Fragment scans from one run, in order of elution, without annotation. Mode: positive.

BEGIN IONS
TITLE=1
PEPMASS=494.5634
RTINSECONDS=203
492.5502 39
455.2588 39
405.2463 41
381.3466 43
368.3001 37
365.1735 43
296.9749 40
280.0067 40
272.2867 52
270.2731 59
254.2873 54
252.8691 43
242.2867 65
242.2459 100
236.8513 50
216.1272 43
205.0705 39
184.9185 40
184.8926 66
176.0605 38
148.0113 49
146.0612 40
135.0039 39
132.9882 41
130.0632 46
124.0893 51
104.0087 39
85.1060 64
END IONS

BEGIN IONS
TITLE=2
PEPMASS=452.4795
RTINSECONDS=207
452.4787 100
417.3235 9
414.2631 9
386.3505 12
385.1714 10
306.8145 9
280.9283 11
249.9184 13
239.1447 11
237.0222 12
229.2581 11
228.2268 10
217.1508 15
216.9207 12
190.0215 10
185.8899 10
184.8884 10
158.9627 10
151.0936 9
147.0163 10
135.0014 10
133.0819 11
132.9847 13
120.0022 14
115.0331 11
100.0231 20
90.9768 23
80.9473 9
END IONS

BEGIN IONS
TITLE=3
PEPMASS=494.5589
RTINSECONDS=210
494.5637 100
492.2222 8
490.1339 7
485.2346 7
452.4773 9
452.4364 7
438.0909 8
417.0181 8
404.1848 9
354.3744 8
348.8911 8
339.6700 7
319.1290 7
270.2743 7
258.8171 8
242.8430 13
242.2483 12
206.8898 7
195.9750 10
190.0566 10
184.8880 8
158.9560 8
154.1014 11
135.0080 8
111.0783 9
109.1010 7
97.1021 7
90.9749 9
END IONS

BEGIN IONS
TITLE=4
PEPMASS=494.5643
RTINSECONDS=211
494.5609 100
452.5430 6
452.4774 7
451.8455 6
435.3126 8
380.3952 6
365.1662 7
354.3976 7
351.1157 7
324.8978 6
308.1180 7
305.0377 6
303.9484 8
290.2165 6
270.3056 6
270.2712 9
257.2677 6
256.2686 10
242.2885 7
242.2457 10
200.8560 7
196.8669 8
184.8843 19
162.0490 12
161.0156 7
160.0359 7
135.0059 14
102.0894 7
END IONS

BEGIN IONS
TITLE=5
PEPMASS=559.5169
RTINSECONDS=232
559.5190 100
546.4045 8
539.9923 7
477.4215 8
471.0880 7
431.2503 9
372.1559 8
324.9954 7
285.9255 7
284.8207 7
258.9078 8
240.9780 7
233.0213 8
230.9866 9
226.9534 10
219.0831 8
212.0002 8
183.9952 8
175.0281 9
171.1288 9
162.9957 7
162.0545 7
158.9994 9
148.0162 7
146.9974 8
90.9789 8
82.9449 10
80.9468 8
END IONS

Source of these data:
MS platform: maXis
Method: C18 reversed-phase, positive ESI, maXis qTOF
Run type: blank
Dataset: Cross Sectional CF Sputum Samples
